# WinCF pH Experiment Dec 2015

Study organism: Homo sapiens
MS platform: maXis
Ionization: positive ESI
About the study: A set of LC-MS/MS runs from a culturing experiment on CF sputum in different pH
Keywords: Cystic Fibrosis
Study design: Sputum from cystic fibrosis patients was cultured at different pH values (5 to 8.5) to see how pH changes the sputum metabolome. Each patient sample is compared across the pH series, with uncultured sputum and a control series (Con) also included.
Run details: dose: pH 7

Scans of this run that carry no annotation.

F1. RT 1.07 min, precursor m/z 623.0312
STRONG: 133.065 178.066 188.065 212.093 219.086 284.099 321.240 360.073 360.251 408.024 424.961 436.044 437.124 451.902 476.000 486.913 540.001 542.017 551.948 557.261 558.019 611.164

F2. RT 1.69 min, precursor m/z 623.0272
STRONG: 142.042 154.946 186.970 246.965 278.132 309.957 321.108 326.908 331.939 353.939 354.950 359.033 413.980 423.008 464.823 471.465 480.760 493.007 520.020 540.000 558.026 623.022

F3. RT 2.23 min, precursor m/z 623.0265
STRONG: 110.070 252.880 262.884 307.965 315.059 334.678 403.714 415.950 450.205 455.972 475.995 477.991 478.079 529.011 536.444 540.009 540.088 540.998 558.013 581.941 588.278 623.031

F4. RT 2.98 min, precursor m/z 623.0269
STRONG: 141.058 152.053 169.092 171.078 189.082 208.044 270.137 325.153 328.153 354.942 373.963 385.213 391.882 441.895 442.811 449.445 456.214 464.244 475.994 477.978 540.007 558.129

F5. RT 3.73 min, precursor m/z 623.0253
STRONG: 184.073 187.103 211.144 213.125 245.048 263.133 306.919 340.934 347.173 353.207 404.694 426.181 441.065 471.698 477.977 504.270 540.007 552.462 556.319 557.999 560.246 623.033

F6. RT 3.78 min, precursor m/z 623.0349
STRONG: 171.057 187.065 189.085 210.111 250.143 280.132 339.167 339.192 345.179 369.367 414.838 429.934 451.708 452.008 477.979 483.899 493.038 524.922 553.228 562.459 586.120 623.028

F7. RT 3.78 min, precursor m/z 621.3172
STRONG: 145.062 155.077 164.915 193.125 198.127 219.107 226.115 228.128 235.099 265.191 279.136 283.141 294.148 331.207 337.353 398.879 412.194 456.992 468.026 477.992 482.300 577.107

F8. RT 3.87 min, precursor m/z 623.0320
STRONG: 134.059 148.959 194.869 223.965 248.978 283.978 292.843 305.145 410.976 412.008 415.964 420.970 450.897 455.993 456.949 478.096 528.929 532.749 541.040 546.125 593.057 623.031

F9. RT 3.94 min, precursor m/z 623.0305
STRONG: 206.973 284.863 285.011 290.003 300.151 320.898 323.206 374.916 413.960 421.448 437.049 460.876 467.248 486.264 540.006 587.054 623.028 | WEAK: 197.129 313.030 387.069 422.992 541.040

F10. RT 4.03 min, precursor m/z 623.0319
STRONG: 115.036 120.080 126.067 157.134 191.078 225.050 247.929 281.045 314.911 318.087 339.958 366.854 376.223 383.970 509.148 516.192 523.344 530.659 558.024 561.917 580.815 623.040

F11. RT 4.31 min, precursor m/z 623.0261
STRONG: 176.073 216.145 225.079 229.151 267.072 281.028 355.070 374.147 384.827 399.873 437.199 444.516 470.326 477.223 487.198 533.998 539.995 541.258 558.027 562.068 567.132 623.028

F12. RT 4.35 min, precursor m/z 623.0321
STRONG: 109.094 136.060 167.152 197.127 217.058 233.031 233.068 256.883 263.101 294.824 308.172 331.954 377.037 398.889 419.460 514.852 536.681 545.857 549.411 552.042 574.276 623.028

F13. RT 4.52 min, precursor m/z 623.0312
STRONG: 115.045 127.118 159.086 180.896 199.180 211.124 231.135 268.966 301.994 340.163 348.875 351.968 353.181 389.176 408.032 437.394 459.038 489.747 540.012 558.013 604.254 623.039

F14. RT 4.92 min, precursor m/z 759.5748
STRONG: 184.070 | WEAK: 119.080 159.089 184.038 185.110 217.070 223.112 245.101 253.108 328.154 366.135 442.168 442.260 471.310 503.097 504.962 505.212 536.689 564.125 619.489 671.944 759.574

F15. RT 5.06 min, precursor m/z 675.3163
STRONG: 437.189 | WEAK: 184.070 201.082 259.130 261.106 278.849 285.152 297.043 309.076 319.117 325.186 328.060 371.246 373.029 402.246 438.197 439.211 531.136 567.919 635.088 636.286 673.326

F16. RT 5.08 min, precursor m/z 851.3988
STRONG: 437.192 438.201 | WEAK: 120.071 159.074 229.139 229.163 241.105 261.102 308.150 415.207 434.775 435.115 440.210 451.168 469.267 571.282 589.023 658.995 661.908 674.900 721.978 730.996

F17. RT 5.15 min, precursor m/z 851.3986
STRONG: 437.191 438.201 | WEAK: 162.043 184.068 190.103 211.150 239.977 299.136 330.759 363.177 385.186 396.062 426.159 436.181 437.120 439.188 441.211 456.941 536.205 582.949 808.026 819.738

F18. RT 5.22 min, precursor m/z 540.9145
STRONG: 153.000 202.950 352.947 354.945 379.034 381.026 444.920 | WEAK: 142.941 200.952 201.957 210.064 274.032 295.217 300.107 322.889 353.943 355.953 368.967 380.038 382.038 538.918 540.914

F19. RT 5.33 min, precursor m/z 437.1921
STRONG: 437.190 | WEAK: 97.029 120.079 135.074 142.002 157.096 162.942 184.075 186.935 223.112 259.079 276.088 290.139 304.125 328.889 334.257 358.883 379.043 387.907 396.901 398.162 434.299

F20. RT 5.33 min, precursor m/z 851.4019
STRONG: 437.191 438.194 439.195 | WEAK: 119.080 136.083 184.068 245.232 257.070 283.031 296.026 344.201 355.171 358.216 398.205 435.269 437.399 561.291 593.799 646.643 705.810 728.150 834.794

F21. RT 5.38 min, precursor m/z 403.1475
STRONG: 403.150 | WEAK: 97.967 101.095 104.064 111.119 124.998 151.068 184.077 193.075 194.088 203.057 203.085 203.176 219.027 219.213 238.120 245.107 262.012 276.117 298.237 367.173 377.419

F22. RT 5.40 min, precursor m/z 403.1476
STRONG: 367.166 403.147 | WEAK: 101.123 118.921 124.997 133.060 135.120 141.091 161.093 184.073 190.024 193.067 201.014 202.072 222.107 252.949 253.158 253.225 311.139 325.171 368.172 373.135

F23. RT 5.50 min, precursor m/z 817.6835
STRONG: 184.071 | WEAK: 120.082 125.004 141.025 165.910 205.085 236.039 251.091 303.228 357.066 388.161 401.162 437.184 454.730 476.972 553.813 563.299 615.004 639.192 659.260 675.298 680.754

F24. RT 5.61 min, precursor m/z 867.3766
STRONG: 453.167 454.166 455.164 | WEAK: 170.043 184.081 205.079 333.125 337.285 367.198 437.187 437.213 439.208 453.273 469.832 491.188 493.146 497.198 551.123 555.214 587.423 608.819 817.761

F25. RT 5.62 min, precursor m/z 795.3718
STRONG: 437.193 438.197 | WEAK: 167.185 184.065 239.196 266.157 279.202 378.278 380.803 381.145 382.236 383.255 387.043 438.271 439.201 453.167 513.198 539.171 649.159 651.536 653.562 655.918

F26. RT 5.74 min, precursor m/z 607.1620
STRONG: 437.191 569.190 570.218 587.373 605.159 607.169 | WEAK: 180.100 184.075 243.997 267.117 351.289 365.142 395.706 398.804 398.896 421.110 430.235 434.050 455.205 469.249 492.244 525.383

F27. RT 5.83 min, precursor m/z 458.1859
STRONG: 319.192 320.195 337.202 338.210 | WEAK: 101.062 111.117 119.084 136.921 156.967 161.100 179.180 180.992 249.028 321.205 321.217 321.227 338.055 339.208 344.153 353.210 355.208 356.222

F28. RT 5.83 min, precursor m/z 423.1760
STRONG: 142.936 | WEAK: 104.103 109.100 112.106 127.071 129.093 139.173 149.023 155.005 182.122 187.157 208.041 213.069 226.190 245.225 277.178 303.100 312.183 322.270 343.210 344.208 407.136

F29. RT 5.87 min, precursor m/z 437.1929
STRONG: 437.194 | WEAK: 121.090 128.958 135.074 136.063 143.046 147.069 153.120 159.081 159.119 172.079 173.995 184.073 205.102 263.159 303.117 315.275 320.190 337.218 341.912 357.239 404.818

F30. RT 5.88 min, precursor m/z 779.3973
STRONG: 303.225 321.250 365.134 437.192 438.198 | WEAK: 120.088 182.139 203.071 219.107 284.877 304.235 351.204 365.233 366.137 391.270 401.212 439.152 439.203 453.164 494.581 574.228 603.494
